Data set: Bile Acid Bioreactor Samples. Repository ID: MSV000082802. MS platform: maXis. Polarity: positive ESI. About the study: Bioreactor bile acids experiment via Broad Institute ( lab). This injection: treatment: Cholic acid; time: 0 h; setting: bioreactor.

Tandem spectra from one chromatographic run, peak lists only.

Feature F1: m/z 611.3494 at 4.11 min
mz         Abund
=====================
86.0969    29
148.0602   28
197.1272   67
227.1039   44
229.1548   55
242.1466   53
245.1126   999
246.1164   135
296.1940   155
342.1805   50
355.1587   62
395.2635   34
455.2646   56
456.2646   31
492.3224   30
555.3328   33
583.3215   142
584.3223   27

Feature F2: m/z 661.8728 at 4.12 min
mz         Abund
=====================
86.0957    67
227.1050   65
229.1549   58
230.1174   38
242.1443   44
245.1135   999
246.1169   142
284.1648   58
285.1626   37
342.1799   58
344.1781   125
397.2425   84
401.2398   39
455.2649   44
496.3152   122
497.3072   46
583.3300   140
584.3231   44

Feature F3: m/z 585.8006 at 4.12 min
mz         Abund
=====================
172.1520   92
183.1513   71
200.1345   79
211.1372   78
213.1183   115
215.1407   127
228.0731   80
229.1522   222
230.1179   100
245.1130   999
246.1125   147
332.1064   67
342.1837   74
344.1645   70
397.2257   120
455.2569   69
531.2397   68
583.3177   173

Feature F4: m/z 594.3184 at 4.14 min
mz         Abund
=====================
218.1302   73
229.1148   86
229.1517   119
230.1070   91
234.1316   52
241.1561   66
244.1273   156
245.1120   999
246.1145   142
327.2028   52
342.1761   84
344.1855   60
355.1517   67
428.2679   66
455.2592   190
555.3271   62
583.3244   183
584.3163   96

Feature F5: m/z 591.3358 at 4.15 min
mz         Abund
=====================
86.0952    151
171.1130   76
213.0826   88
213.1559   74
229.1573   130
230.1096   182
234.1351   80
244.1299   83
245.1138   999
246.1131   121
263.1364   80
269.1463   71
342.1832   100
343.1737   80
344.1873   110
355.1538   68
455.2573   91
583.3319   139

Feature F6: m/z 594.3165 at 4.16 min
mz         Abund
=====================
84.0462    49
86.0960    45
101.0704   39
209.0926   35
215.1399   73
227.1013   43
230.1185   35
234.1368   45
244.1286   113
245.1122   999
246.1168   70
342.1792   117
360.1868   33
455.2665   94
472.2888   32
556.3337   32
583.3146   106
584.3265   91

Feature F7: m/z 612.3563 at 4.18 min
mz         Abund
=====================
171.1497   263
199.1071   121
199.1436   889
200.1471   91
227.1033   410
229.1201   94
230.1104   88
245.1121   671
287.1539   77
296.1990   139
298.2126   282
326.1694   89
342.1791   114
344.1819   999
345.1863   152
455.2642   177
583.3216   405
584.3258   172

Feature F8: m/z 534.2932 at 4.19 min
mz         Abund
=====================
101.0696   67
184.0766   53
185.1725   60
199.1066   51
213.1591   159
215.1412   83
226.1183   120
229.1571   80
241.1554   122
245.1147   999
246.1150   51
291.1534   49
314.1829   49
326.2088   79
342.1819   140
427.2683   70
455.2653   112
472.2967   155

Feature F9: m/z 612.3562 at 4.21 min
mz         Abund
=====================
169.1317   65
171.1476   364
197.1281   74
199.1076   240
199.1449   999
200.1479   142
227.1017   422
229.1135   111
245.1120   237
287.1504   66
298.2114   359
326.1750   81
342.1764   166
344.1799   950
345.1856   163
455.2617   83
583.3241   313
584.3237   158

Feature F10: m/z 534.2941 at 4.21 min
mz         Abund
=====================
120.0801   125
182.1000   79
195.1148   79
213.1595   126
217.1298   79
229.1530   61
241.1560   87
244.1420   52
245.1126   999
246.1206   116
310.2169   55
314.1911   53
326.2136   80
342.1766   220
355.1549   52
455.2686   148
456.2639   63
472.2896   93

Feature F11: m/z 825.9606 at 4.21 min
mz         Abund
=====================
227.1051   89
229.1587   90
230.1129   149
244.1291   181
331.1620   187
344.1838   999
345.1869   202
346.1878   72
395.2700   135
472.2466   90
583.3301   138
584.3354   61
626.3486   191
707.4078   154
708.4134   73
725.4184   644
726.4186   299
727.4439   86

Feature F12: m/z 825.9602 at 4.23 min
mz         Abund
=====================
227.1017   112
229.1463   53
230.1131   143
245.1107   72
331.1607   125
344.1832   999
345.1861   271
395.2617   66
472.2321   110
583.3232   113
584.3260   103
626.3605   147
707.4051   256
708.4049   103
709.3876   79
725.4200   830
726.4245   334
727.4206   106

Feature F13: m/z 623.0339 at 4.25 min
mz         Abund
=====================
289.9442   63
290.9281   54
331.9546   92
351.9602   97
353.9537   42
373.9640   46
393.9699   188
413.9765   148
415.9727   167
455.9898   190
457.9829   63
475.9930   200
477.9896   369
478.9908   51
540.0068   901
541.0118   114
558.0177   344
623.0328   999

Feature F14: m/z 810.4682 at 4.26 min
mz         Abund
=====================
126.0576   38
211.1397   46
215.1394   96
228.1377   36
230.1120   111
247.1166   39
263.1411   74
278.0900   45
314.1725   37
344.1752   47
360.1928   999
361.1989   267
362.1931   103
383.2355   45
415.2189   40
459.2662   62
496.3430   36
583.3373   64

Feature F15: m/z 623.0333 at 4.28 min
mz         Abund
=====================
289.9425   48
331.9548   100
351.9592   68
353.9560   44
373.9635   43
393.9698   174
395.9655   44
413.9774   144
415.9708   154
455.9857   192
475.9946   201
477.9889   359
478.9832   57
540.0056   999
541.0098   120
558.0157   338
559.0219   42
623.0319   946

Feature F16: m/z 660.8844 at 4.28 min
mz         Abund
=====================
169.1352   93
197.1295   84
199.1084   77
227.1042   300
228.1078   62
229.1172   75
229.1557   80
245.1178   71
296.1956   224
326.1671   89
344.1814   999
345.1855   168
367.2701   50
395.2651   181
396.2670   56
454.2350   53
472.2373   52
583.3244   97

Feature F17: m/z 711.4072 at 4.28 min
mz         Abund
=====================
86.0995    65
199.1138   71
227.1023   265
228.1064   51
229.1540   91
230.1194   49
242.1523   54
247.1266   63
326.1767   76
344.1825   999
345.1842   232
397.2401   105
428.2160   61
472.2795   51
496.3091   231
497.3308   56
583.3252   116
584.3244   61

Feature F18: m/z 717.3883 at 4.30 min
mz         Abund
=====================
169.1342   33
245.1129   999
246.1146   107
310.1369   35
342.1806   45
381.2123   88
409.2082   263
410.2119   61
455.2647   43
480.2792   87
508.2774   461
509.2793   143
510.2780   32
583.3231   361
584.3290   105
607.3428   193
608.3504   83
682.3937   55

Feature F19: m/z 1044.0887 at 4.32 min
mz         Abund
=====================
245.1120   999
246.1168   132
247.1177   31
373.1748   120
583.3241   84
682.4003   21
827.4284   263
828.4359   156
829.4305   54
830.4379   21
865.4841   27
926.4814   25
927.4899   23
1044.0796  33

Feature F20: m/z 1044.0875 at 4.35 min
mz         Abund
=====================
245.1125   999
246.1180   82
247.1158   32
355.1642   30
356.1412   21
373.1707   128
374.1775   24
583.3235   70
584.3287   41
827.4326   358
828.4352   181
829.4362   40
865.5078   25
926.5117   43
927.5035   36
1044.0884  25

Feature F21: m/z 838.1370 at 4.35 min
mz         Abund
=====================
86.0984    36
245.1131   999
246.1169   144
342.1850   43
373.1754   36
453.2503   32
455.2646   32
555.3248   25
583.3224   184
584.3224   103
585.3224   28
635.3484   28
636.3436   26
638.3507   49
653.3591   162
654.3693   100
827.4292   80
828.4391   33

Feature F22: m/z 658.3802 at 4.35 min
mz         Abund
=====================
169.1325   73
197.1280   112
211.1416   76
227.1024   219
228.1022   54
229.1538   51
245.1134   999
247.1258   76
296.1906   67
342.1864   74
344.1837   331
345.1812   81
373.1771   83
395.2606   105
427.2744   49
455.2643   99
583.3220   259
584.3267   165

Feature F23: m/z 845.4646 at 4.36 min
mz         Abund
=====================
101.0691   99
197.1300   58
201.1189   51
230.1097   64
245.1138   999
246.1155   112
329.1800   60
344.1821   115
360.1826   55
373.1733   60
453.2519   63
541.2644   46
583.3290   125
622.0380   56
631.1989   47
636.3586   52
653.3538   109
654.3782   80

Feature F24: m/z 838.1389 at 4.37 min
mz         Abund
=====================
245.1126   999
246.1158   133
342.1812   42
344.1801   36
356.1448   23
373.1706   35
453.2410   22
455.2607   34
486.2737   27
540.2886   21
583.3226   168
584.3331   56
636.3359   29
638.3450   42
653.3607   215
654.3618   95
655.3661   22
827.4251   51

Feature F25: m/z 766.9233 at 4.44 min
mz         Abund
=====================
227.1024   146
245.1132   65
310.1404   74
342.1835   57
344.1813   999
345.1843   181
346.1922   83
381.2121   100
409.2096   358
410.2126   72
455.2650   67
480.2845   96
508.2760   819
509.2782   271
583.3234   373
584.3335   103
607.3434   548
608.3429   206

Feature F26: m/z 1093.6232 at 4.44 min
mz         Abund
=====================
227.1130   49
245.1098   72
344.1800   999
345.1844   208
472.2316   111
535.3271   35
583.3330   39
584.3183   34
785.8956   34
865.4751   73
926.4996   232
927.5128   103
941.8622   30
983.4261   36
1016.9224  31
1025.5822  43
1026.5673  47
1027.6008  40

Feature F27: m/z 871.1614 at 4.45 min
mz         Abund
=====================
197.1253   57
199.1125   52
227.1076   88
228.1052   58
245.1148   129
296.1945   56
326.1691   71
344.1819   999
345.1840   212
395.2649   62
453.2409   91
454.2500   79
472.2837   60
537.3092   81
583.3220   232
653.3643   215
654.3608   152
655.3622   73

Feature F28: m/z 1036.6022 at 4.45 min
mz         Abund
=====================
147.1158   50
215.1092   48
245.1129   165
344.1831   999
345.1859   196
346.1911   44
472.2350   75
520.2019   44
794.3647   41
880.8033   42
926.4749   72
926.5308   97
927.4822   59
960.9521   46
1002.9775  57
1033.5646  44

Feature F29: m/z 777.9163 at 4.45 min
mz         Abund
=====================
169.1358   109
229.1534   202
245.1166   86
310.1432   114
326.2058   147
344.1818   725
345.1880   136
381.2079   168
382.2360   88
409.2097   296
428.2021   91
480.2893   147
508.2778   999
509.2869   341
583.3232   106
607.3420   539
608.3397   221
629.3253   226

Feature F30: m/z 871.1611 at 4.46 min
mz         Abund
=====================
227.1028   61
242.1524   39
245.1146   85
344.1820   999
345.1830   75
346.1851   38
395.2749   35
455.2741   59
473.2411   34
540.2878   40
583.3229   132
584.3236   82
585.3334   34
638.3531   38
653.3633   264
654.3601   109
682.3901   63
809.4268   47

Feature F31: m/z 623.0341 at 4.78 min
mz         Abund
=====================
269.9370   42
289.9435   66
290.9284   41
331.9543   97
351.9592   72
393.9706   150
413.9774   118
415.9734   133
455.9865   174
457.9824   44
475.9937   186
477.9880   383
478.9862   41
540.0057   999
541.0100   108
558.0177   251
559.0178   41
623.0324   925

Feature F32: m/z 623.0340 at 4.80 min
mz         Abund
=====================
289.9447   52
331.9539   95
351.9564   66
353.9560   45
373.9662   44
393.9695   214
413.9742   128
415.9717   118
455.9870   182
457.9833   81
475.9931   189
477.9879   402
478.9833   62
540.0042   999
541.0040   121
558.0128   297
559.0225   44
623.0302   993

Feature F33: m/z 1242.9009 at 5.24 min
mz         Abund
=====================
355.2622   44
373.2734   156
374.2771   58
391.2859   42
426.3200   982
427.3235   284
428.3278   44
431.2753   102
799.5756   32
817.5814   999
818.5852   507
819.5904   132
834.6084   505
835.6111   248
836.6161   79
839.5630   272
840.5643   36
855.5278   27

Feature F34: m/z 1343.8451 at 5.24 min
mz         Abund
=====================
431.2765   45
432.2831   20
839.5634   999
840.5717   523
841.5685   131
842.5803   42
937.5330   21

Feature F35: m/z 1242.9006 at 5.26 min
mz         Abund
=====================
355.2616   45
373.2762   185
374.2752   53
391.2833   58
426.3214   999
427.3261   269
428.3273   38
429.3370   28
431.2746   159
799.5691   41
817.5801   848
818.5844   414
819.5836   109
834.6084   263
835.6132   203
836.6105   75
839.5658   307
840.5668   37

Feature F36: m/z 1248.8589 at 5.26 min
mz         Abund
=====================
155.0712   77
373.2699   42
426.3279   109
427.3261   94
428.3257   91
431.2775   431
432.2818   146
449.2809   70
800.5689   34
818.5825   74
819.5947   61
820.5950   42
836.6009   37
839.5662   999
840.4782   32
840.5654   480
841.5682   130
856.8030   34

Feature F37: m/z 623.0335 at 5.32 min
mz         Abund
=====================
289.9438   63
291.9383   51
331.9535   100
349.9621   46
351.9625   74
353.9590   53
393.9719   175
413.9770   163
415.9727   127
455.9857   173
457.9871   50
475.9934   195
477.9908   352
478.9885   56
540.0062   999
541.0074   133
558.0178   280
623.0334   852

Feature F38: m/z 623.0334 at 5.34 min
mz         Abund
=====================
289.9441   42
331.9532   95
333.9496   40
351.9607   66
353.9537   45
393.9699   222
413.9748   133
415.9749   138
455.9867   174
457.9835   49
475.9929   214
477.9896   405
478.9874   57
540.0068   962
541.0091   102
558.0170   281
559.0151   40
623.0327   999

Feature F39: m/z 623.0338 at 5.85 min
mz         Abund
=====================
125.9912   39
269.9373   36
289.9413   60
331.9541   95
351.9588   76
353.9547   64
393.9703   173
395.9683   48
413.9753   141
415.9749   137
455.9870   164
457.9837   50
475.9930   200
477.9904   338
540.0066   938
541.0075   112
558.0189   293
623.0325   999

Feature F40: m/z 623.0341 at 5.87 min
mz         Abund
=====================
289.9446   71
331.9544   130
351.9617   84
352.9445   44
373.9643   46
393.9722   236
395.9656   65
413.9765   132
415.9731   219
455.9886   194
457.9842   49
475.9932   216
477.9904   428
478.9925   45
540.0059   997
541.0126   125
558.0190   303
623.0320   999

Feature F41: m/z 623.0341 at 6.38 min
mz         Abund
=====================
289.9449   66
290.9254   59
331.9516   130
333.9463   50
351.9616   114
393.9720   196
395.9668   75
413.9793   114
415.9726   165
455.9883   217
457.9825   62
475.9920   249
477.9893   412
478.9895   80
540.0067   999
541.0090   139
558.0161   304
623.0308   945

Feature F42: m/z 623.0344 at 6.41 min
mz         Abund
=====================
289.9440   50
329.9560   41
331.9536   92
333.9516   51
351.9587   55
353.9531   54
393.9707   185
395.9658   48
413.9786   140
415.9722   130
455.9852   128
457.9814   62
475.9927   216
477.9894   431
540.0059   999
541.0114   130
558.0159   249
623.0309   873

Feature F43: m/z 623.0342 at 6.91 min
mz         Abund
=====================
287.9475   50
289.9466   59
291.9407   46
331.9543   102
351.9603   79
353.9597   55
393.9693   196
413.9799   122
415.9731   113
455.9872   181
457.9889   46
475.9954   201
477.9897   409
478.9887   59
540.0059   999
541.0093   108
558.0177   312
623.0316   972

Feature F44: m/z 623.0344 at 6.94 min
mz         Abund
=====================
289.9429   49
290.9289   50
329.9610   39
331.9533   72
333.9514   43
351.9591   79
391.9749   45
393.9708   234
395.9666   47
413.9772   134
415.9708   128
455.9862   175
475.9939   284
477.9895   403
540.0061   999
541.0095   118
558.0155   337
623.0313   901

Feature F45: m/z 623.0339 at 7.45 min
mz         Abund
=====================
287.9486   62
331.9547   97
351.9565   71
353.9535   57
393.9739   217
395.9676   59
413.9761   93
415.9709   111
455.9903   199
457.9879   89
475.9947   230
477.9892   411
478.9884   48
540.0068   999
541.0087   72
558.0172   367
559.0209   57
623.0334   985

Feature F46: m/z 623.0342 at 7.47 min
mz         Abund
=====================
125.9926   56
204.9715   36
287.9472   41
289.9440   62
331.9549   83
351.9623   72
371.9695   39
393.9697   161
395.9679   44
413.9764   99
415.9748   142
455.9890   199
475.9950   207
477.9887   370
540.0073   865
541.0104   118
558.0175   266
623.0320   999

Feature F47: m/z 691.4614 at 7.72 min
mz         Abund
=====================
135.0004   57
163.1209   59
226.9492   59
367.9472   61
377.2521   54
540.0024   56
558.4850   57
649.9869   87
691.4653   999

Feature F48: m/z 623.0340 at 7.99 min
mz         Abund
=====================
289.9430   67
290.9282   53
309.9530   59
331.9529   134
351.9601   82
353.9563   51
393.9695   189
413.9745   109
415.9734   140
455.9879   157
457.9803   55
475.9934   233
477.9864   314
478.9891   51
540.0071   856
541.0064   80
558.0167   272
623.0338   999

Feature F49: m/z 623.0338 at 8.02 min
mz         Abund
=====================
125.9921   49
289.9401   49
329.9567   48
331.9540   92
333.9474   53
351.9650   60
353.9544   73
393.9718   232
413.9786   86
415.9753   127
455.9865   142
457.9889   51
475.9935   196
477.9892   389
540.0062   999
541.0076   122
558.0167   284
623.0329   915

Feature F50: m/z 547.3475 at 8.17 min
mz         Abund
=====================
93.0710    41
283.2630   999
284.2691   150
285.2657   40
287.9503   35
354.2605   36
431.2286   51
447.3748   49
509.2865   54
547.3480   567

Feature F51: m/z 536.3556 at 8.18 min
mz         Abund
=====================
153.1245   45
177.1134   56
178.9638   50
212.1497   47
283.2626   999
284.2653   199
289.1636   40
377.2090   46
493.2381   40

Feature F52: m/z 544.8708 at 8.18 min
mz         Abund
=====================
133.0898   146
140.0738   62
210.0443   66
234.8719   52
239.2342   102
244.1299   66
254.1340   67
283.2607   999
284.2712   190
333.1934   63
431.2417   79
432.2542   96
441.2773   83
503.4026   55

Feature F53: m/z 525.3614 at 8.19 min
mz         Abund
=====================
87.0454    65
89.0625    111
133.0848   192
184.9528   39
191.0174   40
283.2617   999
284.2654   161
284.8181   52
431.2469   40

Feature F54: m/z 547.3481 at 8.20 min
mz         Abund
=====================
97.0990    13
166.0807   14
182.9524   14
211.0407   17
216.9271   20
221.2357   13
232.1116   13
239.2332   13
283.2621   310
284.2646   79
353.2661   20
375.1731   13
377.2099   31
432.2357   14
487.3014   20
511.1282   13
544.8376   20
547.3432   999

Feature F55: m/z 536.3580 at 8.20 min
mz         Abund
=====================
89.0600    42
97.1002    41
109.0993   83
133.0844   71
135.1162   39
207.0486   41
283.2606   999
284.2624   286
285.2681   43
353.2440   46
377.2123   98

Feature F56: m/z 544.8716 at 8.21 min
mz         Abund
=====================
87.0429    36
173.0694   42
184.8850   41
226.9484   51
239.2286   68
257.1059   43
265.1669   55
283.2632   999
284.2651   183
353.2649   54
391.1906   39
431.2372   82
451.3172   48

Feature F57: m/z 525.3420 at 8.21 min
mz         Abund
=====================
111.0728   45
131.0648   36
133.0867   67
177.1142   72
196.8634   47
239.2334   75
273.2229   36
283.2658   999
284.2639   120
365.1979   65

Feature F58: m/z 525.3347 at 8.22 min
mz         Abund
=====================
95.0888    6
109.1014   9
133.0866   10
283.2632   215
284.2640   44
285.2706   6
309.1869   6
333.1872   7
525.3326   999

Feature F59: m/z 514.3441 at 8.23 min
mz         Abund
=====================
89.0631    24
117.0901   24
133.0839   44
134.0916   42
153.0883   37
173.0783   22
239.2393   27
283.2623   999
284.2697   185
285.2684   31
290.1570   22
350.2616   21
377.2132   54
421.2335   44
471.3127   23
500.3602   21

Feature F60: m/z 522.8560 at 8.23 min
mz         Abund
=====================
87.0434    22
89.0599    34
133.0856   55
163.1514   20
167.1424   38
177.1129   33
188.0975   21
240.2289   22
283.2635   999
284.2625   171
285.2684   29
289.1541   23
377.2155   82
472.2965   23
496.5676   23
507.2910   22

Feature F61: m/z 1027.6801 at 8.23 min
mz         Abund
=====================
177.1130   57
283.2703   118
284.2796   52
1027.6763  999

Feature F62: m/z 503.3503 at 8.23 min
mz         Abund
=====================
123.1201   22
133.0799   21
177.1093   56
283.2608   999
284.2708   158
309.1913   22
375.1913   25

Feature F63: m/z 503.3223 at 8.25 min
mz         Abund
=====================
89.0589    29
133.0844   75
177.1111   75
283.2637   833
284.2659   152
285.2670   43
503.3210   999

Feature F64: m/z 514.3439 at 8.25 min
mz         Abund
=====================
89.0604    34
123.1189   32
133.0849   55
239.2314   87
283.2642   999
284.2648   227
377.2207   37
412.2311   28
458.0208   31

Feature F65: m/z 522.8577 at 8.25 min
mz         Abund
=====================
95.0865    103
133.0887   106
177.1049   84
199.1865   49
283.2623   999
284.2667   153
285.2707   87
334.1939   46
377.2167   82
421.2457   53

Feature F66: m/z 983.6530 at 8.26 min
mz         Abund
=====================
175.1002   18
219.1297   18
284.2575   29
365.1044   20
412.0664   19
979.6735   22
983.6492   999

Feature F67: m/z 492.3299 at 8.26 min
mz         Abund
=====================
95.0855    28
153.0824   20
283.2627   999
284.2651   157
285.2780   27

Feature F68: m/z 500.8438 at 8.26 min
mz         Abund
=====================
123.1150   25
133.0843   35
177.1087   37
239.2371   45
283.2632   999
284.2647   245
333.1865   27
377.2061   26

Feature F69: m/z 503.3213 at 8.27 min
mz         Abund
=====================
283.2634   84
284.2667   19
503.3191   999

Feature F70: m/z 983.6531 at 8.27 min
mz         Abund
=====================
133.0876   30
177.1211   24
221.1398   12
283.2652   85
284.2655   83
644.0209   14
911.1374   19
980.2305   12
983.6509   999

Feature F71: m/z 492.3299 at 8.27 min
mz         Abund
=====================
283.1745   30
283.2639   999
284.2650   189
285.2651   24
377.2230   22

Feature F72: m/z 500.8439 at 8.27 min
mz         Abund
=====================
95.0869    35
133.0879   34
144.0737   23
169.0517   23
178.1158   21
221.1347   29
283.2626   999
284.2646   188
362.7130   23
377.2353   23

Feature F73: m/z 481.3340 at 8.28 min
mz         Abund
=====================
89.0600    30
123.1145   22
133.0863   72
144.0835   20
177.1151   46
283.2627   999
284.2673   156
285.2752   31

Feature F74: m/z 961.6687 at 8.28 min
mz         Abund
=====================
87.0415    43
133.0831   189
134.0865   64
137.1330   45
140.0664   38
159.0996   41
177.1169   37
223.1562   46
270.9899   37
283.2618   999
284.2657   220
327.2873   116
328.2913   42
389.3335   45
830.0169   60
